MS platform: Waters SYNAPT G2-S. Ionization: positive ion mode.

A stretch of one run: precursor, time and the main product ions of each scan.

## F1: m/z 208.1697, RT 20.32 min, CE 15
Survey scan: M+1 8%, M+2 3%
123.0690 : 2 | 136.0744 : 2 | 150.0905 : 4 |
151.0985 : 6 | 162.0923 : 21 | 163.0975 : 11 |
165.1151 : 2 | 176.1055 : 17 | 177.1144 : 14 |
178.1236 : 37 | 179.1539 : 2 | 192.1382 : 90 |
193.1450 : 65 | 194.1514 : 12 | 208.1700 : 100

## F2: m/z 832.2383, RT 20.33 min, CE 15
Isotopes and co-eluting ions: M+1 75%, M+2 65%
147.0659 : 11 | 207.0315 : 22 | 221.0848 : 57 |
222.0857 : 9 | 266.9937 : 8 | 267.0002 : 20 |
281.0503 : 62 | 282.0466 : 8 | 326.9617 : 7 |
326.9693 : 8 | 341.0174 : 26 | 355.0697 : 100 |
356.0715 : 38 | 357.0693 : 21 | 415.0354 : 11 |
429.0823 : 10 | 447.1787 : 14 | 832.2395 : 14

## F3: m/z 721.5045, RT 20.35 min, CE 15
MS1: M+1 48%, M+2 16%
112.8968 : 68 | 190.1781 : 65 | 193.0400 : 69 |
228.2085 : 69 | 255.2227 : 58 | 264.7566 : 100 |
334.6938 : 58 | 354.2205 : 96 | 374.7572 : 87 |
400.6710 : 67 | 425.3820 : 60 | 547.1520 : 69 |
576.6251 : 69 | 620.4213 : 67 | 665.2877 : 58 |
694.4358 : 63 | 694.4808 : 65 | 705.7103 : 60

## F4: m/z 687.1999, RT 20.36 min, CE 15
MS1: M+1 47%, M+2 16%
147.0652 : 32 | 207.0311 : 32 | 221.0864 : 29 |
222.0845 : 21 | 223.0840 : 28 | 327.9857 : 17 |
341.0136 : 20 | 341.0225 : 35 | 342.0176 : 73 |
343.0128 : 100 | 344.0122 : 19 | 344.0213 : 18 |
355.0709 : 20 | 357.0691 : 19 | 430.0845 : 16 |
431.0857 : 57 | 432.0889 : 32 | 433.0825 : 29

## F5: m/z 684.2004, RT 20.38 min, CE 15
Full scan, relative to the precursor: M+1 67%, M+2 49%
147.0644 : 15 | 149.0449 : 10 | 207.0331 : 40 |
221.0844 : 43 | 223.0844 : 8 | 266.9989 : 26 |
281.0504 : 21 | 324.9858 : 10 | 341.0173 : 100 |
342.0193 : 38 | 343.0172 : 17 | 355.0652 : 23 |
355.0728 : 20 | 356.0685 : 10 | 400.9841 : 13 |
429.0821 : 17 | 429.0910 : 41 | 430.0899 : 17

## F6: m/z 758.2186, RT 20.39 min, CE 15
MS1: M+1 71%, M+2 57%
147.0658 : 25 | 149.0448 : 8 | 207.0318 : 20 |
221.0843 : 30 | 267.0025 : 7 | 281.0510 : 100 |
282.0505 : 27 | 283.0463 : 12 | 326.9646 : 20 |
341.0169 : 34 | 342.0130 : 6 | 342.0210 : 8 |
343.0141 : 7 | 355.0699 : 17 | 415.0408 : 13 |
429.0880 : 12 | 503.1065 : 13 | 758.2191 : 11

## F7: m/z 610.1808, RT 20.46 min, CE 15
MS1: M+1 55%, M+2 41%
147.0657 : 31 | 221.0843 : 56 | 222.0823 : 14 |
266.9989 : 53 | 268.0033 : 8 | 268.9985 : 14 |
281.0504 : 65 | 282.0530 : 13 | 283.0493 : 9 |
326.9626 : 9 | 326.9689 : 10 | 355.0691 : 100 |
356.0705 : 39 | 357.0661 : 24 | 357.0760 : 9 |
400.9820 : 26 | 401.9857 : 10 | 415.0321 : 11

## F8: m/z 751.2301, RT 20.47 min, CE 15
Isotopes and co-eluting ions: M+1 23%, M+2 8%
112.8992 : 77 | 114.8921 : 49 | 176.8802 : 40 |
178.8691 : 68 | 180.1352 : 100 | 236.1523 : 74 |
247.0939 : 39 | 311.2913 : 39 | 329.3170 : 42 |
342.2210 : 43 | 374.0248 : 44 | 412.1798 : 43 |
474.3750 : 77 | 477.9142 : 58 | 545.1799 : 43 |
608.0173 : 53 | 641.1749 : 40 | 652.4318 : 53

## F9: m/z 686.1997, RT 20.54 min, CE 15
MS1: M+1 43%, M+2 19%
147.0677 : 33 | 207.0337 : 27 | 221.0844 : 56 |
223.0817 : 28 | 266.9995 : 29 | 281.0519 : 39 |
283.0512 : 29 | 341.0162 : 100 | 342.0165 : 54 |
342.0261 : 31 | 343.0139 : 95 | 344.0139 : 25 |
355.0699 : 22 | 357.0691 : 22 | 429.0875 : 25 |
430.0881 : 52 | 431.0868 : 70 | 686.1958 : 32

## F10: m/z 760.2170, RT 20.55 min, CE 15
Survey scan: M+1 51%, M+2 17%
147.0666 : 29 | 148.0699 : 10 | 207.0339 : 24 |
221.0856 : 27 | 222.0878 : 14 | 266.9972 : 12 |
281.0503 : 100 | 282.0524 : 46 | 283.0484 : 52 |
326.9638 : 22 | 341.0209 : 13 | 342.0162 : 27 |
355.0685 : 15 | 356.0747 : 10 | 417.0290 : 10 |
431.0876 : 15 | 760.2115 : 11 | 760.2256 : 13

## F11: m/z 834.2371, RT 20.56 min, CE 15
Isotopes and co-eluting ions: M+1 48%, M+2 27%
147.0665 : 26 | 207.0347 : 28 | 221.0866 : 69 |
222.0862 : 22 | 223.0799 : 14 | 266.9989 : 45 |
281.0497 : 80 | 282.0524 : 50 | 326.9681 : 15 |
341.0187 : 22 | 342.0198 : 22 | 355.0698 : 90 |
356.0715 : 100 | 357.0660 : 79 | 358.0725 : 14 |
401.9848 : 15 | 834.2264 : 18 | 834.2401 : 21

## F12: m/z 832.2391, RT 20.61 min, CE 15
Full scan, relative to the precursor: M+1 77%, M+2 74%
147.0620 : 6 | 147.0663 : 15 | 207.0321 : 9 |
221.0844 : 60 | 222.0878 : 7 | 266.9983 : 30 |
281.0507 : 69 | 282.0506 : 25 | 326.9655 : 10 |
327.9655 : 6 | 341.0163 : 21 | 341.0252 : 7 |
355.0693 : 100 | 356.0710 : 30 | 357.0697 : 14 |
415.0357 : 10 | 429.0908 : 11 | 832.2452 : 14

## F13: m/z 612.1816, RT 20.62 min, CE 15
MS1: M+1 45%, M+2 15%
147.0662 : 38 | 221.0799 : 42 | 221.0854 : 50 |
223.0855 : 18 | 266.9990 : 100 | 267.9975 : 25 |
268.9965 : 53 | 281.0516 : 45 | 282.0511 : 44 |
283.0473 : 52 | 355.0682 : 92 | 356.0583 : 14 |
356.0711 : 74 | 357.0602 : 24 | 357.0689 : 66 |
358.0586 : 14 | 402.9876 : 13 | 403.9808 : 18

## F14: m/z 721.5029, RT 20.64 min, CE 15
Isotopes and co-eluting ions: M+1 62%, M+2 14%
100.0777 : 47 | 112.9324 : 50 | 112.9777 : 94 |
162.1085 : 42 | 176.8747 : 37 | 185.0740 : 44 |
342.8549 : 53 | 429.0858 : 37 | 448.2587 : 62 |
460.3549 : 38 | 499.1471 : 44 | 501.1610 : 47 |
547.9139 : 42 | 586.5944 : 41 | 589.3609 : 38 |
663.0119 : 46 | 686.3256 : 44 | 721.4963 : 100

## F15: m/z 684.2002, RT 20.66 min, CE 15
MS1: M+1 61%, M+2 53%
147.0657 : 16 | 207.0326 : 43 | 221.0844 : 48 |
266.9973 : 33 | 267.9962 : 9 | 281.0470 : 13 |
281.0542 : 17 | 341.0173 : 100 | 342.0171 : 25 |
342.0244 : 12 | 343.0122 : 19 | 355.0695 : 43 |
356.0692 : 15 | 357.0655 : 9 | 429.0874 : 48 |
430.0847 : 17 | 431.0851 : 14 | 684.1987 : 12

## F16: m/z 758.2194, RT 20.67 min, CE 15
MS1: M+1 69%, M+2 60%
147.0658 : 16 | 207.0328 : 17 | 221.0849 : 24 |
222.0855 : 6 | 266.9975 : 13 | 281.0508 : 100 |
282.0519 : 20 | 283.0492 : 13 | 326.9666 : 13 |
341.0127 : 16 | 341.0193 : 25 | 342.0167 : 18 |
355.0696 : 17 | 415.0421 : 8 | 416.0352 : 7 |
429.0878 : 8 | 503.1075 : 8 | 758.2245 : 10

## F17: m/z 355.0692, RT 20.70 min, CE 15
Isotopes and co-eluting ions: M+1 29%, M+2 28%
196.9640 : 22 | 200.1323 : 14 | 222.9386 : 21 |
229.1297 : 17 | 238.1324 : 15 | 250.9624 : 14 |
250.9716 : 47 | 251.9680 : 17 | 252.9513 : 16 |
266.9998 : 100 | 267.9994 : 26 | 280.0178 : 19 |
293.2073 : 14 | 324.9819 : 17 | 326.9753 : 15 |
339.1811 : 19 | 341.2014 : 17 | 355.0710 : 20

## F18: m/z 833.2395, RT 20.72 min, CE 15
147.0657 : 36 | 148.0660 : 10 | 207.0334 : 10 |
221.0837 : 49 | 222.0901 : 7 | 266.9991 : 24 |
267.9986 : 15 | 281.0502 : 74 | 282.0528 : 16 |
283.0499 : 9 | 326.9655 : 8 | 341.0157 : 23 |
341.0229 : 10 | 355.0699 : 100 | 356.0695 : 36 |
357.0684 : 18 | 429.0857 : 8 | 833.2371 : 21

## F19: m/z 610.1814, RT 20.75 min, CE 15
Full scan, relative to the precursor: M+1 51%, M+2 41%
147.0670 : 22 | 149.0453 : 8 | 207.0326 : 13 |
221.0847 : 58 | 222.0849 : 11 | 265.0170 : 8 |
266.9991 : 71 | 267.9978 : 17 | 268.0056 : 12 |
281.0510 : 54 | 282.0555 : 7 | 326.9647 : 11 |
355.0696 : 100 | 356.0626 : 12 | 356.0710 : 34 |
357.0703 : 17 | 400.9836 : 25 | 610.1860 : 12

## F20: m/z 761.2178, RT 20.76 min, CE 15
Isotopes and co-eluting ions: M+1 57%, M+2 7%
147.0650 : 25 | 149.0467 : 18 | 221.0822 : 34 |
221.0887 : 16 | 281.0502 : 100 | 281.0560 : 43 |
282.0489 : 43 | 283.0471 : 83 | 284.0506 : 20 |
329.9673 : 19 | 341.0210 : 31 | 342.0157 : 29 |
343.0133 : 26 | 344.0120 : 18 | 417.0315 : 23 |
431.0859 : 19 | 506.1031 : 17 | 761.2227 : 16

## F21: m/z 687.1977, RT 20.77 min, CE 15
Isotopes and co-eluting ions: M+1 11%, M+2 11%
147.0656 : 57 | 207.0323 : 59 | 221.0842 : 51 |
223.0810 : 33 | 266.9969 : 34 | 281.0515 : 47 |
283.0497 : 32 | 341.0192 : 72 | 342.0219 : 100 |
343.0094 : 70 | 343.0250 : 65 | 344.0179 : 39 |
345.0196 : 42 | 355.0684 : 43 | 356.0694 : 55 |
430.0850 : 57 | 431.0913 : 44 | 687.1990 : 41

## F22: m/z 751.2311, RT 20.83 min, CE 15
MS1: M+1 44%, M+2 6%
112.8940 : 88 | 144.9306 : 58 | 179.1780 : 100 |
236.1489 : 81 | 237.1541 : 68 | 273.0142 : 90 |
284.1744 : 68 | 307.2065 : 61 | 324.3274 : 68 |
369.0515 : 95 | 372.6587 : 73 | 373.7839 : 54 |
474.3705 : 64 | 524.1546 : 75 | 652.2101 : 63 |
677.1747 : 61 | 724.1537 : 61 | 751.2371 : 88

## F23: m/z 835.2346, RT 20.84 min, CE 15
147.0658 : 38 | 207.0325 : 41 | 221.0859 : 70 |
223.0797 : 37 | 266.9991 : 35 | 281.0482 : 53 |
281.0596 : 33 | 282.0531 : 57 | 283.0460 : 58 |
283.0554 : 32 | 341.0221 : 44 | 343.0128 : 34 |
355.0676 : 100 | 356.0668 : 50 | 356.0762 : 38 |
357.0656 : 90 | 358.0635 : 47 | 835.2461 : 31

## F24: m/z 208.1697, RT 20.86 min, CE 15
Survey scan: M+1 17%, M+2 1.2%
122.0610 : 3 | 137.0820 : 3 | 148.0751 : 6 |
151.0994 : 11 | 151.1042 : 3 | 162.0914 : 13 |
163.0969 : 8 | 163.1033 : 3 | 165.1143 : 7 |
176.1071 : 22 | 177.1156 : 13 | 178.1231 : 30 |
192.1385 : 97 | 193.1437 : 65 | 193.1485 : 19 |
193.1677 : 3 | 194.1451 : 5 | 208.1693 : 100

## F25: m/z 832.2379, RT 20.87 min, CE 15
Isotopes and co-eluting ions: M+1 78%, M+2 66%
147.0666 : 19 | 207.0329 : 18 | 221.0834 : 58 |
266.9988 : 28 | 268.9976 : 9 | 281.0497 : 79 |
282.0493 : 18 | 326.9626 : 10 | 327.9625 : 12 |
341.0163 : 33 | 355.0685 : 100 | 356.0672 : 24 |
356.0776 : 16 | 357.0637 : 9 | 400.9833 : 15 |
415.0328 : 15 | 429.0853 : 12 | 832.2325 : 13

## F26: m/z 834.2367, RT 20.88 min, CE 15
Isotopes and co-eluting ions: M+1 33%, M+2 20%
147.0659 : 38 | 207.0324 : 22 | 208.0349 : 13 |
221.0845 : 54 | 222.0835 : 31 | 223.0818 : 19 |
267.0013 : 28 | 281.0507 : 100 | 282.0514 : 63 |
283.0465 : 20 | 283.0549 : 14 | 341.0185 : 37 |
342.0185 : 18 | 343.0163 : 16 | 355.0686 : 93 |
356.0687 : 50 | 357.0682 : 42 | 358.0702 : 21

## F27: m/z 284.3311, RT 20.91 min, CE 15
105.0664 : 2 | 109.0763 : 2 | 144.0789 : 2 |
166.0779 : 2 | 184.0854 : 3 | 184.1120 : 2 |
197.9734 : 3 | 208.0015 : 2 | 212.0898 : 2 |
214.0944 : 2 | 214.1637 : 2 | 250.9686 : 3 |
252.9444 : 3 | 252.9608 : 2 | 257.1187 : 2 |
267.0032 : 2 | 267.0570 : 2 | 284.3305 : 100

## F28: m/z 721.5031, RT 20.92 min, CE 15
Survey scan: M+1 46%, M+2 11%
112.8964 : 100 | 154.1225 : 24 | 176.8746 : 22 |
189.1518 : 21 | 200.0285 : 19 | 225.1478 : 27 |
246.7883 : 22 | 260.7585 : 23 | 319.0092 : 25 |
479.3647 : 23 | 495.0492 : 22 | 500.4281 : 25 |
517.1334 : 20 | 532.6237 : 26 | 568.0987 : 29 |
578.2726 : 20 | 703.6099 : 30 | 721.4963 : 81

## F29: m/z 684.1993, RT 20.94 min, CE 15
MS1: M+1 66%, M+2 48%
147.0663 : 20 | 207.0315 : 28 | 208.0352 : 8 |
221.0843 : 36 | 266.9982 : 32 | 281.0518 : 32 |
282.0485 : 8 | 324.9850 : 17 | 341.0162 : 100 |
342.0176 : 39 | 343.0124 : 10 | 343.0205 : 11 |
355.0692 : 39 | 356.0701 : 16 | 429.0874 : 43 |
430.0903 : 14 | 431.0838 : 14 | 684.2032 : 10

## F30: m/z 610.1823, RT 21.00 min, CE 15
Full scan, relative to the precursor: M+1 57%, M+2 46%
147.0667 : 27 | 221.0828 : 44 | 222.0853 : 7 |
266.9988 : 67 | 267.9995 : 17 | 268.9932 : 7 |
281.0502 : 45 | 282.0495 : 13 | 283.0488 : 8 |
326.9662 : 13 | 355.0689 : 100 | 356.0690 : 34 |
357.0657 : 23 | 358.0688 : 8 | 400.9816 : 14 |
400.9909 : 11 | 415.0360 : 8 | 610.1902 : 7

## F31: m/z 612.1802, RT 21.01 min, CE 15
147.0670 : 28 | 160.9027 : 23 | 221.0862 : 77 |
222.0863 : 45 | 251.9715 : 18 | 266.9969 : 55 |
267.9961 : 27 | 268.9947 : 53 | 281.0483 : 39 |
282.0486 : 23 | 283.0454 : 24 | 328.9627 : 28 |
355.0707 : 100 | 356.0691 : 69 | 357.0670 : 91 |
400.9830 : 30 | 401.9779 : 17 | 402.9813 : 34

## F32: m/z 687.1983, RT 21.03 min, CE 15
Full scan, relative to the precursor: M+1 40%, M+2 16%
221.0834 : 42 | 222.0845 : 26 | 222.0928 : 23 |
266.9949 : 24 | 268.9975 : 34 | 281.0518 : 28 |
283.0447 : 35 | 341.0214 : 37 | 342.0169 : 84 |
343.0145 : 100 | 344.0179 : 29 | 356.0707 : 36 |
357.0602 : 55 | 357.0692 : 27 | 358.0677 : 35 |
429.0891 : 26 | 430.0914 : 37 | 431.0907 : 51

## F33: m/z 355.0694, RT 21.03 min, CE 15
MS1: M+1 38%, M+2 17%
104.9947 : 100 | 120.9833 : 17 | 144.9292 : 20 |
196.8820 : 17 | 222.9362 : 41 | 250.9689 : 79 |
263.2134 : 15 | 266.9996 : 72 | 267.0075 : 21 |
267.9983 : 41 | 268.0091 : 20 | 268.9758 : 21 |
285.0062 : 16 | 296.2903 : 29 | 298.2063 : 15 |
340.1849 : 33 | 341.0238 : 25 | 355.0656 : 25

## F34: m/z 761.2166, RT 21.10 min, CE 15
147.0650 : 52 | 207.0296 : 23 | 221.0847 : 35 |
223.0874 : 15 | 281.0418 : 41 | 281.0488 : 100 |
282.0525 : 72 | 283.0442 : 34 | 283.0516 : 39 |
284.0479 : 29 | 341.0181 : 21 | 342.0186 : 33 |
343.0114 : 47 | 344.0136 : 28 | 355.0657 : 16 |
415.0378 : 19 | 417.0376 : 34 | 723.9048 : 21

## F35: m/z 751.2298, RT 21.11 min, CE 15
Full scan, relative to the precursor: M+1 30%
114.8918 : 50 | 121.1054 : 40 | 148.9839 : 100 |
164.8711 : 47 | 174.1300 : 53 | 310.8245 : 35 |
385.7443 : 45 | 426.1935 : 40 | 474.3749 : 52 |
484.7563 : 42 | 487.3763 : 41 | 496.4007 : 75 |
537.0366 : 48 | 561.1717 : 51 | 575.6292 : 37 |
604.7970 : 43 | 735.5887 : 36 | 736.5123 : 39

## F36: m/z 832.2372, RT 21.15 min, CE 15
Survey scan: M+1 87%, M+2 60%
147.0648 : 16 | 207.0330 : 22 | 221.0800 : 23 |
221.0846 : 40 | 266.9933 : 14 | 266.9993 : 30 |
281.0506 : 75 | 282.0537 : 14 | 283.0515 : 9 |
326.9649 : 14 | 341.0161 : 31 | 342.0201 : 10 |
355.0703 : 100 | 356.0692 : 37 | 357.0674 : 11 |
400.9859 : 16 | 415.0321 : 10 | 832.2311 : 9

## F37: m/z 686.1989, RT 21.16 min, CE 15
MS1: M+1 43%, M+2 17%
147.0670 : 38 | 207.0340 : 33 | 209.0296 : 20 |
221.0803 : 20 | 221.0842 : 50 | 223.0819 : 31 |
266.9992 : 20 | 281.0515 : 38 | 341.0158 : 76 |
342.0185 : 100 | 343.0137 : 87 | 355.0690 : 20 |
357.0651 : 35 | 429.0854 : 30 | 430.0844 : 36 |
430.0968 : 31 | 431.0844 : 88 | 432.0871 : 24

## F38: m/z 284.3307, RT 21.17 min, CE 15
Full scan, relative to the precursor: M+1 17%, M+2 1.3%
107.0870 : 5 | 133.1024 : 4 | 140.9899 : 6 |
144.0817 : 3 | 147.0542 : 3 | 178.9647 : 5 |
184.1727 : 4 | 184.9602 : 6 | 197.9818 : 5 |
222.9345 : 6 | 230.1758 : 3 | 240.2299 : 3 |
250.9666 : 6 | 251.9720 : 5 | 252.1500 : 4 |
252.9457 : 7 | 267.0030 : 4 | 284.3332 : 100

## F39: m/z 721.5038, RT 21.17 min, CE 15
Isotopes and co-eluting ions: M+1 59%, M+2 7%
112.8948 : 53 | 160.8973 : 39 | 178.8732 : 55 |
196.8664 : 42 | 243.1315 : 70 | 258.1111 : 39 |
270.1008 : 49 | 291.1785 : 42 | 316.1225 : 42 |
324.2892 : 43 | 417.1728 : 42 | 457.7298 : 54 |
575.5930 : 36 | 584.3468 : 37 | 630.4246 : 43 |
634.6003 : 39 | 665.4450 : 61 | 721.4991 : 100

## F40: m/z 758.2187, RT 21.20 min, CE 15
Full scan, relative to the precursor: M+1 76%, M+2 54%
147.0665 : 24 | 149.0455 : 7 | 207.0333 : 20 |
221.0850 : 25 | 266.9990 : 17 | 281.0512 : 100 |
282.0514 : 23 | 283.0535 : 6 | 326.9668 : 17 |
341.0181 : 39 | 342.0169 : 7 | 343.0152 : 6 |
355.0696 : 20 | 415.0368 : 17 | 416.0347 : 8 |
429.0848 : 14 | 430.0904 : 8 | 503.1031 : 12

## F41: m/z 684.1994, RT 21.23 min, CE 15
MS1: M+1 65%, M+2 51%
147.0660 : 21 | 207.0321 : 42 | 221.0847 : 44 |
222.0858 : 10 | 266.9994 : 31 | 281.0505 : 29 |
282.0487 : 10 | 324.9831 : 8 | 341.0168 : 100 |
342.0170 : 30 | 343.0129 : 14 | 355.0689 : 40 |
356.0672 : 17 | 359.0263 : 9 | 400.9854 : 12 |
429.0881 : 63 | 430.0877 : 27 | 684.1965 : 11

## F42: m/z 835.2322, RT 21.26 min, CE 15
148.0688 : 34 | 221.0797 : 23 | 221.0868 : 34 |
222.0863 : 22 | 266.9970 : 25 | 281.0533 : 42 |
282.0530 : 36 | 283.0490 : 31 | 284.0566 : 18 |
341.0159 : 26 | 342.0133 : 20 | 343.0196 : 27 |
355.0649 : 55 | 355.0734 : 63 | 356.0629 : 41 |
357.0648 : 100 | 358.0641 : 22 | 402.9833 : 26

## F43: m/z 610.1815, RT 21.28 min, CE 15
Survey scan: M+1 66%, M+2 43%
147.0651 : 32 | 221.0844 : 54 | 222.0863 : 17 |
223.0818 : 8 | 266.9995 : 67 | 267.9984 : 21 |
281.0508 : 61 | 282.0486 : 15 | 283.0512 : 7 |
327.9662 : 7 | 355.0686 : 100 | 356.0699 : 42 |
357.0644 : 9 | 357.0731 : 12 | 400.9843 : 33 |
401.9831 : 14 | 415.0374 : 7 | 610.1851 : 15

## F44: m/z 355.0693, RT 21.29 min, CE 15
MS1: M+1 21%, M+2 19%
120.0794 : 13 | 137.1113 : 9 | 173.0716 : 12 |
191.0029 : 10 | 199.7749 : 16 | 222.9353 : 25 |
229.0292 : 10 | 250.9668 : 46 | 252.9503 : 10 |
266.9983 : 100 | 267.0062 : 18 | 268.0014 : 19 |
280.2146 : 12 | 306.0345 : 13 | 324.3234 : 18 |
324.9870 : 26 | 339.1857 : 12 | 355.0701 : 18

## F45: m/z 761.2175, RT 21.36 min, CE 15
147.0657 : 43 | 149.0446 : 18 | 149.0641 : 12 |
221.0860 : 46 | 222.0863 : 21 | 281.0503 : 100 |
282.0503 : 43 | 283.0497 : 68 | 284.0466 : 16 |
341.0146 : 34 | 342.0184 : 26 | 343.0097 : 23 |
343.0181 : 23 | 344.0155 : 19 | 403.9880 : 13 |
416.0378 : 21 | 429.0914 : 12 | 505.1028 : 24

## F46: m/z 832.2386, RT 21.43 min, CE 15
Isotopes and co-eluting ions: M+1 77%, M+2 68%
147.0655 : 18 | 207.0351 : 15 | 221.0850 : 65 |
222.0819 : 8 | 223.0808 : 8 | 266.9977 : 30 |
281.0505 : 100 | 282.0533 : 19 | 326.9683 : 10 |
341.0163 : 27 | 355.0693 : 99 | 356.0675 : 20 |
356.0748 : 18 | 357.0672 : 23 | 360.0355 : 9 |
400.9832 : 16 | 415.0379 : 9 | 832.2452 : 9

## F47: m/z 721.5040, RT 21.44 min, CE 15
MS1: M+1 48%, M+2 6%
112.8938 : 64 | 114.8962 : 59 | 124.1133 : 48 |
221.1403 : 54 | 268.8121 : 51 | 296.2989 : 49 |
311.2909 : 53 | 314.2971 : 64 | 448.1900 : 48 |
459.1500 : 48 | 495.4329 : 56 | 502.7620 : 56 |
528.4563 : 61 | 534.7070 : 54 | 604.0253 : 64 |
645.7382 : 49 | 664.1675 : 100 | 684.6898 : 70

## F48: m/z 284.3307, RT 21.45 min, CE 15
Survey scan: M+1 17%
135.1047 : 5 | 168.0758 : 5 | 169.0913 : 8 |
182.1810 : 6 | 183.9103 : 5 | 184.1670 : 5 |
191.0018 : 9 | 191.1622 : 6 | 195.0797 : 5 |
240.2322 : 5 | 244.0594 : 5 | 251.9633 : 5 |
252.9442 : 5 | 256.1591 : 5 | 267.0160 : 6 |
268.3015 : 5 | 284.3278 : 100 | 284.3341 : 48

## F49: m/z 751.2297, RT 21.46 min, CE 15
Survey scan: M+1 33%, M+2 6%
112.8982 : 49 | 208.1657 : 100 | 236.1508 : 81 |
345.1211 : 63 | 369.1846 : 76 | 371.8635 : 47 |
481.4427 : 53 | 485.1451 : 61 | 501.9290 : 45 |
523.8533 : 65 | 547.0604 : 71 | 581.3246 : 60 |
617.0284 : 66 | 620.2759 : 63 | 685.8823 : 68 |
705.5848 : 68 | 722.6233 : 48 | 735.6539 : 66

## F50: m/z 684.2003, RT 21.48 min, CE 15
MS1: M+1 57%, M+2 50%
147.0661 : 22 | 207.0325 : 46 | 221.0841 : 40 |
222.0851 : 9 | 266.9990 : 24 | 281.0502 : 28 |
324.9868 : 10 | 341.0165 : 100 | 342.0168 : 31 |
343.0130 : 17 | 355.0681 : 27 | 355.0763 : 8 |
356.0753 : 7 | 400.9822 : 12 | 429.0871 : 45 |
430.0915 : 18 | 431.0882 : 10 | 684.2076 : 8

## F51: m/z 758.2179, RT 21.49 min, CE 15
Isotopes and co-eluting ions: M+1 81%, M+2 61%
147.0650 : 28 | 149.0456 : 11 | 207.0330 : 22 |
221.0834 : 29 | 266.9962 : 7 | 281.0507 : 100 |
282.0446 : 11 | 282.0511 : 16 | 283.0473 : 20 |
326.9682 : 14 | 341.0166 : 35 | 342.0166 : 16 |
355.0683 : 14 | 415.0348 : 18 | 429.0883 : 18 |
430.0902 : 6 | 503.1057 : 16 | 758.2177 : 10

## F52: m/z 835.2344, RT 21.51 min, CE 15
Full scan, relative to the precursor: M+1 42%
147.0654 : 28 | 221.0820 : 30 | 221.0883 : 20 |
266.9963 : 50 | 268.0012 : 20 | 268.9975 : 26 |
281.0516 : 72 | 282.0485 : 23 | 283.0475 : 49 |
341.0235 : 20 | 342.0216 : 17 | 343.0238 : 15 |
355.0698 : 100 | 356.0671 : 32 | 356.0747 : 39 |
357.0619 : 82 | 358.0645 : 18 | 835.2387 : 24

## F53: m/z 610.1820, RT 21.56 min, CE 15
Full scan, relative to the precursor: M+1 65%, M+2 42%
147.0656 : 21 | 149.0465 : 8 | 207.0329 : 7 |
221.0844 : 57 | 222.0821 : 7 | 266.9985 : 83 |
268.0004 : 24 | 268.9964 : 10 | 281.0500 : 44 |
282.0483 : 7 | 283.0504 : 8 | 326.9660 : 9 |
355.0699 : 100 | 356.0696 : 19 | 357.0685 : 22 |
400.9783 : 13 | 400.9899 : 16 | 401.9818 : 12

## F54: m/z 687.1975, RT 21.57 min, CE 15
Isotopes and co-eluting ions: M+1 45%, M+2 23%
112.8957 : 41 | 207.0334 : 33 | 221.0819 : 48 |
268.0038 : 34 | 268.9926 : 38 | 269.0002 : 37 |
281.0523 : 40 | 326.9845 : 58 | 341.0230 : 52 |
342.0179 : 100 | 343.0071 : 64 | 343.0180 : 47 |
344.0156 : 32 | 357.0652 : 34 | 430.0922 : 45 |
431.0844 : 78 | 432.0808 : 50 | 687.2001 : 32

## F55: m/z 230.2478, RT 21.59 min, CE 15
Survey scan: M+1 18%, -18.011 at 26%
102.0324 : 56 | 105.9980 : 55 | 112.9906 : 58 |
117.0667 : 54 | 121.0753 : 69 | 127.0315 : 59 |
132.0007 : 61 | 148.0907 : 97 | 151.0829 : 100 |
159.0893 : 64 | 170.1077 : 54 | 184.1238 : 56 |
185.1364 : 62 | 189.0623 : 69 | 191.0018 : 90 |
203.1158 : 77 | 218.0608 : 62 | 230.2448 : 64

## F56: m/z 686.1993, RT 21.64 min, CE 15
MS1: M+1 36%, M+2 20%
147.0643 : 25 | 207.0287 : 22 | 207.0338 : 23 |
221.0825 : 41 | 222.0847 : 19 | 266.9968 : 29 |
268.9946 : 21 | 341.0173 : 100 | 342.0183 : 40 |
343.0159 : 51 | 355.0694 : 22 | 356.0712 : 29 |
357.0680 : 29 | 429.0907 : 21 | 430.0888 : 37 |
431.0779 : 19 | 431.0896 : 21 | 686.1976 : 34

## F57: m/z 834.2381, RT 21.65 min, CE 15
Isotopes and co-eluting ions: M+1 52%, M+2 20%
147.0648 : 23 | 207.0323 : 20 | 221.0832 : 50 |
266.9987 : 29 | 268.0004 : 14 | 268.9971 : 12 |
281.0506 : 69 | 282.0520 : 20 | 283.0524 : 18 |
326.9667 : 23 | 341.0159 : 28 | 342.0170 : 18 |
343.0132 : 13 | 355.0690 : 100 | 356.0618 : 22 |
356.0721 : 35 | 357.0670 : 43 | 834.2360 : 26

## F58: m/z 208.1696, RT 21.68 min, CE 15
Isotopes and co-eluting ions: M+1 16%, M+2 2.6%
123.0908 : 3 | 137.0858 : 2 | 148.0752 : 4 |
149.0836 : 2 | 151.0976 : 3 | 154.1212 : 3 |
162.0919 : 17 | 163.0997 : 6 | 165.1141 : 6 |
176.1067 : 27 | 177.1150 : 17 | 178.1221 : 31 |
192.1385 : 74 | 193.1436 : 33 | 193.1483 : 26 |
194.1434 : 4 | 194.1499 : 3 | 208.1698 : 100

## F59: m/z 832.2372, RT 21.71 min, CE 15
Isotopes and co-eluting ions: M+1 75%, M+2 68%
147.0662 : 20 | 207.0317 : 11 | 221.0843 : 52 |
222.0834 : 11 | 266.9983 : 32 | 281.0507 : 64 |
282.0512 : 18 | 326.9655 : 17 | 341.0162 : 23 |
341.0228 : 11 | 355.0698 : 100 | 356.0634 : 9 |
356.0732 : 19 | 357.0643 : 10 | 400.9825 : 13 |
415.0357 : 15 | 429.0852 : 10 | 832.2418 : 14

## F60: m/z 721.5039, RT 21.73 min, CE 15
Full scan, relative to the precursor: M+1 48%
112.8937 : 30 | 116.8906 : 37 | 160.9016 : 40 |
207.0247 : 26 | 360.3516 : 30 | 369.2922 : 32 |
384.7689 : 26 | 412.2036 : 31 | 497.7081 : 38 |
523.7345 : 35 | 528.1563 : 40 | 540.4832 : 37 |
564.8812 : 41 | 651.5112 : 26 | 695.5059 : 26 |
696.7840 : 30 | 702.4558 : 26 | 721.5055 : 100

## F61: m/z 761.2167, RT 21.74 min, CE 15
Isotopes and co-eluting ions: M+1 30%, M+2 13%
147.0641 : 29 | 207.0341 : 16 | 221.0859 : 22 |
266.9993 : 27 | 269.0025 : 15 | 281.0521 : 100 |
282.0523 : 60 | 283.0439 : 29 | 283.0501 : 73 |
284.0484 : 32 | 341.0163 : 14 | 341.0239 : 19 |
342.0171 : 38 | 343.0143 : 37 | 356.0750 : 15 |
357.0649 : 21 | 431.0812 : 14 | 761.2194 : 30

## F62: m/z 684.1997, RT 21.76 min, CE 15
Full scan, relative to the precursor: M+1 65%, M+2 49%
147.0667 : 35 | 207.0326 : 26 | 221.0844 : 38 |
266.9990 : 33 | 267.9987 : 8 | 281.0509 : 25 |
282.0526 : 9 | 324.9840 : 8 | 341.0171 : 100 |
342.0190 : 36 | 343.0142 : 15 | 355.0693 : 33 |
356.0694 : 16 | 357.0664 : 7 | 400.9832 : 21 |
401.9822 : 10 | 429.0865 : 56 | 430.0860 : 16

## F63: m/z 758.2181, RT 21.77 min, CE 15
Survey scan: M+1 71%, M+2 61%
147.0658 : 22 | 207.0340 : 14 | 221.0822 : 17 |
221.0882 : 9 | 266.9984 : 8 | 281.0510 : 100 |
282.0507 : 21 | 283.0486 : 11 | 326.9642 : 12 |
341.0173 : 46 | 342.0167 : 14 | 343.0181 : 10 |
355.0694 : 14 | 415.0359 : 22 | 416.0334 : 7 |
429.0868 : 12 | 503.1062 : 12 | 758.2212 : 8

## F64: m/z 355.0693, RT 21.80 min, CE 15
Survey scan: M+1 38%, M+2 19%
112.0747 : 11 | 146.1121 : 53 | 178.9619 : 13 |
222.9370 : 11 | 240.9469 : 13 | 250.9666 : 59 |
251.9651 : 22 | 252.9598 : 27 | 266.9980 : 100 |
267.0064 : 20 | 267.9984 : 9 | 276.1127 : 10 |
296.2861 : 11 | 324.9876 : 9 | 326.9689 : 15 |
339.1823 : 14 | 339.1895 : 12 | 355.0695 : 10

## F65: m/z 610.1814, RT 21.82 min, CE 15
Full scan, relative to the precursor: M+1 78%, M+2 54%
147.0667 : 20 | 221.0845 : 62 | 265.0213 : 8 |
266.9979 : 81 | 268.0010 : 16 | 268.9961 : 13 |
269.9913 : 7 | 281.0518 : 48 | 282.0509 : 17 |
283.0501 : 12 | 299.0583 : 9 | 355.0702 : 100 |
356.0674 : 25 | 356.0786 : 6 | 357.0609 : 8 |
357.0703 : 12 | 358.0688 : 8 | 400.9810 : 21

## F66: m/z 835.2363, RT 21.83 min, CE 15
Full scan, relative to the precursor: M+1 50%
147.0671 : 40 | 209.0322 : 25 | 221.0838 : 100 |
267.0003 : 25 | 281.0500 : 79 | 282.0508 : 70 |
283.0482 : 65 | 341.0135 : 36 | 343.0176 : 29 |
355.0685 : 93 | 356.0656 : 71 | 357.0616 : 61 |
357.0702 : 48 | 358.0646 : 34 | 402.9817 : 26 |
417.0354 : 31 | 835.2283 : 31 | 835.2468 : 33

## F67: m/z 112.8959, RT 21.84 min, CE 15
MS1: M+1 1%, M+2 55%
111.1024 : 100 | 111.1449 : 3

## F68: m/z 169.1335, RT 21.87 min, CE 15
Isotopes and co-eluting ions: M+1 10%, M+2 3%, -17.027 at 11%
108.0447 : 60 | 121.0267 : 100 | 128.0534 : 43 |
136.0756 : 33 | 136.1152 : 40 | 151.0854 : 40 |
155.0737 : 38 | 169.1374 : 90

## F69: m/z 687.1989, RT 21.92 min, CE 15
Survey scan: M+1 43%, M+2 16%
147.0665 : 27 | 207.0300 : 30 | 223.0799 : 27 |
281.0499 : 42 | 282.0505 : 22 | 283.0492 : 33 |
337.0296 : 100 | 341.0171 : 90 | 342.0184 : 45 |
343.0131 : 83 | 344.0210 : 18 | 357.0661 : 33 |
357.0743 : 18 | 401.9854 : 18 | 426.7498 : 100 |
428.3406 : 25 | 431.0802 : 25 | 431.0925 : 36

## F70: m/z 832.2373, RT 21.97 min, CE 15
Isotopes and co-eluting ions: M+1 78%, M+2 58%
147.0656 : 27 | 207.0305 : 16 | 207.0364 : 10 |
221.0818 : 35 | 221.0884 : 18 | 222.0866 : 11 |
266.9972 : 27 | 281.0496 : 67 | 282.0501 : 15 |
283.0503 : 12 | 326.9648 : 13 | 341.0186 : 29 |
342.0160 : 11 | 355.0691 : 100 | 356.0694 : 48 |
357.0676 : 18 | 415.0346 : 19 | 429.0827 : 20

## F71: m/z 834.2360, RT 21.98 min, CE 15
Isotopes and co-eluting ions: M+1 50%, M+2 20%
147.0650 : 16 | 221.0847 : 57 | 222.0866 : 27 |
223.0795 : 22 | 267.0012 : 39 | 267.9966 : 24 |
281.0500 : 97 | 282.0503 : 50 | 283.0477 : 28 |
326.9680 : 14 | 341.0155 : 29 | 342.0209 : 18 |
343.0120 : 17 | 355.0673 : 100 | 356.0696 : 75 |
357.0667 : 61 | 358.0737 : 14 | 834.2319 : 20

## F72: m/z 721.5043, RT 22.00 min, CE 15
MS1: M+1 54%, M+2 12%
112.8947 : 73 | 262.1445 : 41 | 280.7510 : 100 |
354.8838 : 42 | 415.1444 : 41 | 434.7169 : 59 |
439.2112 : 51 | 449.8343 : 42 | 456.9586 : 41 |
469.1628 : 42 | 481.4037 : 63 | 486.2303 : 39 |
526.1829 : 41 | 526.6343 : 41 | 640.9477 : 52 |
702.6594 : 42 | 704.4681 : 41 | 721.5056 : 50

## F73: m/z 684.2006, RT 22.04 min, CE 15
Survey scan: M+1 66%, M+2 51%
147.0659 : 21 | 207.0329 : 42 | 208.0337 : 13 |
221.0844 : 49 | 222.0832 : 12 | 266.9974 : 41 |
281.0517 : 41 | 282.0510 : 11 | 324.9843 : 14 |
341.0180 : 100 | 342.0172 : 43 | 343.0153 : 32 |
355.0684 : 38 | 356.0692 : 13 | 400.9865 : 18 |
429.0868 : 56 | 430.0892 : 22 | 431.0879 : 20

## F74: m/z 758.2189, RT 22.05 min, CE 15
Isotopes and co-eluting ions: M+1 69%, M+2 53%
108.0056 : 9 | 147.0653 : 28 | 207.0333 : 19 |
221.0852 : 28 | 266.9987 : 7 | 281.0512 : 100 |
282.0525 : 19 | 283.0469 : 9 | 283.0547 : 8 |
326.9660 : 9 | 341.0171 : 45 | 342.0181 : 11 |
355.0674 : 15 | 415.0334 : 12 | 416.0367 : 11 |
429.0879 : 16 | 503.1033 : 8 | 758.2200 : 12
